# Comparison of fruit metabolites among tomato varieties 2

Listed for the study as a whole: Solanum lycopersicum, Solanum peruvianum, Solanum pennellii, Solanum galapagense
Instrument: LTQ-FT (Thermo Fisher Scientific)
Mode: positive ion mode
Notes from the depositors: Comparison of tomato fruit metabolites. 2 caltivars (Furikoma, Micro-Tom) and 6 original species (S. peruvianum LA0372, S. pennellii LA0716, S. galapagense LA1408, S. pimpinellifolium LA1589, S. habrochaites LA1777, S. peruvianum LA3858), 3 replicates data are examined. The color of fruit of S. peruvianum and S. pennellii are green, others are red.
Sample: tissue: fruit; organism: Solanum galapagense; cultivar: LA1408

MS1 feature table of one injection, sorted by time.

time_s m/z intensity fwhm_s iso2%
2503 772.569 6.5e3 19 -
2505 143.118 6.4e3 22 -
2507 309.998 1.9e4 20 -
2507 697.483 1.2e4 27 -
2509 732.555 1.7e4 172 -
2509 761.581 1.0e4 9 -
2510 279.232 3.0e4 5 -
2510 381.036 2.5e4 48 -
2510 758.600 1.4e4 81 -
2510 834.527 8.2e3 16 -
2512 236.184 8.1e4 11 -
2512 235.179 6.5e4 28 -
2514 309.998 1.9e4 22 -
2514 811.389 7.0e3 13 -
2514 758.617 5.8e3 17 -
2515 379.039 8.8e4 24 -
2515 239.212 1.3e4 5 -
2515 760.561 1.2e4 40 -
2515 1495.797 1.0e4 15 -
2515 733.559 9.7e3 47 -
2515 1102.664 9.0e3 10 -
2517 575.468 1.1e4 6 -
2517 376.050 8.3e3 67 -
2517 378.020 6.8e3 16 -
2518 377.042 8.9e4 55 -
2518 557.448 5.8e4 9 -
2518 927.667 2.7e4 8 -
2518 609.300 2.1e4 52 -
2518 631.428 1.4e4 8 -
2518 557.473 8.4e3 6 -
2520 609.292 5.4e4 502 -
2520 609.311 8.0e3 16 -
2521 308.001 2.6e4 24 -
2521 253.086 1.3e4 14 -
2521 726.362 8.7e3 19 -
2523 339.346 2.2e4 23 -
2523 818.415 1.6e4 46 -
2523 327.272 1.3e4 73 -
2525 379.041 7.9e4 10 -
2527 376.023 9.8e3 36 -
2530 295.227 3.4e4 7 -
2530 812.547 2.4e4 61 -
2530 568.429 1.5e4 26 -
2532 236.184 9.1e4 21 -
2532 328.248 2.4e4 7 -
2532 540.604 1.8e4 28 -
2532 551.426 1.5e4 48 -
2532 540.621 1.0e4 44 -
2532 541.299 5.3e3 23 -
2534 381.036 3.1e4 25 -
2534 382.030 1.9e4 40 -
2534 759.605 6.5e3 18 -
2534 376.023 6.0e3 33 -
2535 295.227 8.4e4 11 -
2535 919.498 7.1e4 13 -
2535 328.249 5.3e4 7 -
2535 772.588 3.4e4 331 -
2535 1102.665 6.3e3 18 -
2537 311.220 2.3e4 18 -
2537 339.345 1.1e4 22 -
2537 239.212 7.6e3 25 -
2537 758.508 5.8e3 38 -
2539 943.638 1.3e4 11 -
2539 235.184 1.3e4 24 -
2539 959.387 1.0e4 17 -
2539 377.046 8.9e3 11 -
2539 919.471 7.4e3 11 -
2539 1139.617 7.4e3 49 -
2541 273.076 1.3e4 58 -
2543 785.573 7.9e3 42 -
2543 380.041 7.3e3 28 -
2545 309.998 2.4e4 44 -
2545 813.550 1.6e4 39 -
2545 810.381 1.4e4 24 -
2545 610.296 1.4e4 42 -
2545 609.240 8.9e3 121 -
2545 610.304 6.6e3 33 -
2547 381.036 2.7e4 19 -
2547 266.233 2.4e4 24 -
2548 308.001 2.4e4 21 -
2548 540.604 1.8e4 67 -
2548 811.403 1.3e4 30 -
2548 812.422 9.9e3 19 -
2548 1120.734 9.9e3 51 -
2548 611.277 6.2e3 46 -
2550 592.450 2.3e4 10 -
2550 784.556 8.5e3 28 -
2552 236.186 9.6e3 19 -
2554 249.206 2.1e4 15 -
2554 835.537 1.3e4 32 -
2558 759.557 2.2e4 48 -
2558 469.348 1.1e4 63 -
2558 198.185 7.7e3 19 -
2562 541.283 3.7e4 59 -
2562 540.956 9.4e3 42 -
2562 733.560 8.0e3 20 -
2562 1101.662 7.9e3 39 -
2565 249.206 2.4e4 93 -
2565 1118.687 1.0e4 29 -
2565 541.275 9.9e3 43 -
